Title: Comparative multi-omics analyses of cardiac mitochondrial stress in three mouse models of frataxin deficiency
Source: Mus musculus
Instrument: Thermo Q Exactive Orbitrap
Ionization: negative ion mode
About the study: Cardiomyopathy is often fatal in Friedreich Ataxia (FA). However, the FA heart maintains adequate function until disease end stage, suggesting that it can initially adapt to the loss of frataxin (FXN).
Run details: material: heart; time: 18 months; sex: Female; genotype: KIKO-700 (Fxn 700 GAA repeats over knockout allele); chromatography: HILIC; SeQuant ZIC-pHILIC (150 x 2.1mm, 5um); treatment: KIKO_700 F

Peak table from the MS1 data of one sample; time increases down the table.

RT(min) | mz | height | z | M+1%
2.84 | 242.007 | 2.0e4 | - | -
2.84 | 213.026 | 1.8e4 | - | -
2.84 | 241.574 | 1.8e4 | - | -
2.84 | 253.144 | 1.5e4 | - | -
2.86 | 150.001 | 1.1e5 | - | -
2.86 | 109.008 | 4.9e4 | - | -
2.86 | 128.040 | 2.5e4 | - | -
2.86 | 237.072 | 1.8e4 | - | -
2.86 | 151.021 | 1.6e4 | - | -
2.86 | 119.039 | 1.4e4 | - | -
2.86 | 135.056 | 1.4e4 | - | -
2.86 | 239.129 | 1.4e4 | - | -
2.88 | 236.096 | 3.6e4 | - | -
2.88 | 150.043 | 3.1e4 | - | -
2.88 | 163.076 | 1.6e4 | - | -
2.88 | 183.066 | 1.6e4 | - | -
2.88 | 83.014 | 1.5e4 | - | -
2.88 | 187.014 | 1.3e4 | - | -
2.88 | 246.057 | 1.2e4 | - | -
2.88 | 74.962 | 1.2e4 | - | -
2.92 | 187.097 | 7.8e4 | - | -
2.92 | 230.049 | 5.2e4 | - | -
2.92 | 234.064 | 2.7e4 | - | -
2.92 | 216.087 | 2.5e4 | - | -
2.92 | 144.992 | 1.6e4 | - | -
2.92 | 277.144 | 1.3e4 | - | -
2.95 | 241.072 | 1.1e5 | - | -
2.95 | 190.108 | 8.8e4 | - | -
2.95 | 229.144 | 3.3e4 | - | -
2.95 | 125.097 | 2.4e4 | - | -
2.95 | 170.082 | 1.7e4 | - | -
2.95 | 154.034 | 1.5e4 | - | -
2.97 | 187.134 | 8.8e4 | - | -
2.97 | 188.039 | 6.6e4 | - | -
2.97 | 169.087 | 5.1e4 | - | -
2.97 | 330.057 | 3.3e4 | - | -
2.97 | 391.285 | 2.6e4 | - | -
2.97 | 225.113 | 2.5e4 | - | -
2.97 | 183.102 | 2.3e4 | - | -
2.97 | 199.097 | 1.9e4 | - | -
2.97 | 213.113 | 1.4e4 | - | -
2.97 | 207.030 | 1.2e4 | - | -
2.99 | 145.087 | 1.4e5 | - | -
2.99 | 185.028 | 1.1e5 | - | -
2.99 | 331.191 | 4.2e4 | - | -
2.99 | 127.076 | 3.2e4 | - | -
2.99 | 232.082 | 3.0e4 | - | -
2.99 | 175.097 | 2.2e4 | - | -
2.99 | 152.001 | 2.2e4 | - | -
2.99 | 137.010 | 1.5e4 | - | -
2.99 | 199.061 | 1.4e4 | - | -
2.99 | 160.999 | 1.3e4 | - | -
3.01 | 122.072 | 8.8e4 | - | -
3.01 | 207.012 | 5.6e4 | - | -
3.01 | 228.160 | 4.8e4 | - | -
3.01 | 272.169 | 2.8e4 | - | -
3.01 | 149.947 | 1.9e4 | - | -
3.01 | 167.021 | 1.8e4 | - | -
3.01 | 333.207 | 1.6e4 | - | -
3.01 | 125.900 | 1.6e4 | - | -
3.01 | 107.956 | 1.5e4 | - | -
3.01 | 159.041 | 1.5e4 | - | -
3.01 | 197.808 | 1.3e4 | - | -
3.03 | 395.089 | 1.8e4 | - | -
3.03 | 137.967 | 1.5e4 | - | -
3.03 | 211.134 | 1.3e4 | - | -
3.06 | 232.065 | 4.2e4 | - | -
3.06 | 121.031 | 1.5e4 | - | -
3.06 | 154.037 | 1.4e4 | - | -
3.06 | 100.012 | 1.2e4 | - | -
3.08 | 181.009 | 5.2e4 | - | -
3.08 | 199.072 | 1.3e4 | - | -
3.10 | 296.082 | 2.5e4 | - | -
3.12 | 119.039 | 1.4e4 | - | -
3.12 | 243.044 | 1.3e4 | - | -
3.12 | 204.000 | 1.2e4 | - | -
3.12 | 125.044 | 1.2e4 | - | -
3.14 | 332.059 | 1.9e4 | - | -
3.14 | 204.970 | 1.9e4 | - | -
3.14 | 154.993 | 1.3e4 | - | -
3.17 | 254.013 | 3.4e4 | - | -
3.17 | 114.990 | 2.9e4 | - | -
3.17 | 173.994 | 2.3e4 | - | -
3.17 | 113.017 | 1.7e4 | - | -
3.17 | 431.047 | 1.3e4 | - | -
3.19 | 112.988 | 1.3e5 | - | -
3.19 | 109.007 | 9.5e4 | - | -
3.19 | 150.001 | 7.9e4 | - | -
3.19 | 197.963 | 6.2e4 | - | -
3.19 | 109.009 | 3.0e4 | - | -
3.19 | 101.981 | 2.6e4 | - | -
3.19 | 170.944 | 1.7e4 | - | -
3.19 | 145.025 | 1.4e4 | - | -
3.21 | 356.103 | 8.1e4 | - | -
3.21 | 257.969 | 2.1e4 | - | -
3.21 | 226.978 | 1.8e4 | - | -
3.23 | 109.001 | 4.2e4 | - | -
3.23 | 194.988 | 4.2e4 | - | -
3.23 | 174.986 | 4.0e4 | - | -
3.23 | 150.004 | 2.5e4 | - | -
3.23 | 152.012 | 2.2e4 | - | -
3.23 | 151.021 | 2.1e4 | - | -
3.23 | 100.985 | 1.6e4 | - | -
3.23 | 166.062 | 1.5e4 | - | -
3.25 | 93.009 | 2.8e4 | - | -
3.25 | 172.025 | 1.7e4 | - | -
3.25 | 148.999 | 1.3e4 | - | -
3.28 | 112.990 | 3.7e4 | - | -
3.28 | 119.039 | 1.4e4 | - | -
3.28 | 107.008 | 1.3e4 | - | -
3.30 | 177.048 | 1.5e4 | - | -
3.30 | 191.021 | 1.3e4 | - | -
3.32 | 336.037 | 1.4e5 | 1 | 18
3.32 | 246.057 | 1.2e4 | - | -
3.34 | 188.035 | 1.7e4 | - | -
3.34 | 74.962 | 1.3e4 | - | -
3.34 | 96.987 | 1.3e4 | - | -
3.36 | 193.050 | 1.8e4 | - | -
3.38 | 235.102 | 1.6e4 | - | -
3.38 | 220.082 | 1.4e4 | - | -
3.38 | 145.999 | 1.3e4 | - | -
3.38 | 83.014 | 1.3e4 | - | -
3.41 | 112.988 | 8.9e4 | - | -
3.41 | 177.047 | 1.7e4 | - | -
3.41 | 303.037 | 1.7e4 | - | -
3.41 | 156.965 | 1.6e4 | - | -
3.41 | 253.093 | 1.6e4 | - | -
3.41 | 291.027 | 1.5e4 | - | -
3.41 | 125.061 | 1.4e4 | - | -
3.41 | 199.134 | 1.3e4 | - | -
3.43 | 126.970 | 1.8e4 | - | -
3.43 | 131.054 | 1.4e4 | - | -
3.43 | 338.032 | 1.2e4 | - | -
3.45 | 149.988 | 8.1e4 | - | -
3.45 | 116.907 | 5.8e4 | - | -
3.45 | 118.904 | 4.9e4 | - | -
3.45 | 181.062 | 4.9e4 | - | -
3.45 | 157.033 | 1.4e4 | - | -
3.45 | 125.044 | 1.2e4 | - | -
3.45 | 212.056 | 1.2e4 | - | -
3.45 | 183.066 | 1.2e4 | - | -
3.47 | 205.035 | 5.1e4 | - | -
3.47 | 172.098 | 2.6e4 | - | -
3.47 | 162.894 | 2.6e4 | - | -
3.47 | 210.054 | 1.8e4 | - | -
3.47 | 207.030 | 1.2e4 | - | -
3.47 | 431.047 | 1.2e4 | - | -
3.49 | 160.897 | 2.6e4 | - | -
3.51 | 241.012 | 2.4e4 | - | -
3.51 | 213.067 | 1.6e4 | - | -
3.54 | 222.937 | 2.0e4 | - | -
3.56 | 151.021 | 1.5e4 | - | -
3.56 | 183.041 | 1.5e4 | - | -
3.58 | 149.947 | 2.0e4 | - | -
3.58 | 242.086 | 1.7e4 | - | -
3.58 | 173.009 | 1.6e4 | - | -
3.58 | 278.063 | 1.5e4 | - | -
3.58 | 164.046 | 1.4e4 | - | -
3.58 | 183.077 | 1.2e4 | - | -
3.60 | 208.065 | 5.4e4 | - | -
3.60 | 109.001 | 3.7e4 | - | -
3.60 | 186.041 | 1.7e4 | - | -
3.60 | 127.034 | 1.4e4 | - | -
3.60 | 148.970 | 1.3e4 | - | -
3.60 | 152.883 | 1.2e4 | - | -
3.62 | 279.056 | 4.1e4 | - | -
3.62 | 176.093 | 3.0e4 | - | -
3.62 | 217.035 | 1.6e4 | - | -
3.62 | 199.072 | 1.5e4 | - | -
3.62 | 125.047 | 1.2e4 | - | -
3.64 | 277.059 | 1.4e5 | - | -
3.64 | 304.078 | 6.4e4 | - | -
3.64 | 109.009 | 1.7e4 | - | -
3.67 | 301.104 | 9.6e4 | 1 | 16
3.67 | 198.077 | 1.2e4 | - | -
3.67 | 125.044 | 1.2e4 | - | -
3.69 | 174.023 | 2.1e4 | - | -
3.69 | 180.033 | 1.7e4 | - | -
3.69 | 163.999 | 1.5e4 | - | -
3.69 | 195.933 | 1.4e4 | - | -
3.71 | 138.028 | 2.3e4 | - | -
3.71 | 128.040 | 2.1e4 | - | -
3.73 | 209.949 | 1.6e4 | - | -
3.73 | 119.976 | 1.6e4 | - | -
3.73 | 154.034 | 1.3e4 | - | -
3.75 | 109.001 | 3.9e4 | - | -
3.78 | 98.949 | 6.9e4 | - | -
3.78 | 100.946 | 2.7e4 | - | -
3.78 | 183.926 | 1.4e4 | - | -
3.78 | 100.012 | 1.2e4 | - | -
3.80 | 253.017 | 1.7e4 | - | -
3.80 | 246.057 | 1.2e4 | - | -
3.82 | 151.021 | 1.3e4 | - | -
3.82 | 157.014 | 1.2e4 | - | -
3.84 | 149.947 | 1.9e4 | - | -
3.87 | 211.072 | 3.9e4 | - | -
3.87 | 188.986 | 3.4e4 | - | -
3.87 | 151.008 | 1.4e4 | - | -
3.87 | 431.047 | 1.3e4 | - | -
3.93 | 173.035 | 1.4e4 | - | -
